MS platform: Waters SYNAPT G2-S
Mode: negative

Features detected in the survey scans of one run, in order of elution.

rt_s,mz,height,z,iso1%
341,178.051,2.3e2,-,-
342,449.109,3.7e3,1,31
342,285.135,2.2e3,-,-
342,479.103,1.3e3,-,-
342,241.145,7.7e2,-,-
342,371.081,4.5e2,-,-
342,471.090,4.4e2,-,-
342,251.130,3.8e2,-,-
342,421.116,3.5e2,-,-
342,185.118,3.3e2,-,-
342,248.989,3.0e2,-,-
342,393.160,2.6e2,-,-
343,463.125,4.0e3,-,-
343,371.135,2.0e3,-,-
343,365.034,1.8e3,1,19
343,349.203,1.2e3,-,-
343,427.161,1.1e3,-,-
343,266.100,9.4e2,1,29
343,395.171,8.5e2,-,-
343,554.110,8.0e2,-,-
343,269.140,7.4e2,-,-
343,285.077,6.2e2,-,-
343,452.955,3.4e2,-,-
343,245.013,3.1e2,-,-
343,393.214,2.9e2,-,-
343,251.127,2.8e2,-,-
344,473.108,1.1e3,-,-
344,689.006,1.0e3,1,40
344,385.151,1.0e3,-,-
344,224.048,9.7e2,-,-
344,197.118,7.0e2,-,-
344,195.045,5.6e2,-,-
344,208.053,4.0e2,-,-
344,315.181,3.5e2,-,-
344,258.040,3.5e2,-,-
344,167.051,2.6e2,-,-
344,577.121,2.6e2,-,-
344,197.060,2.6e2,-,-
344,373.000,2.5e2,-,-
344,568.116,2.2e2,-,-
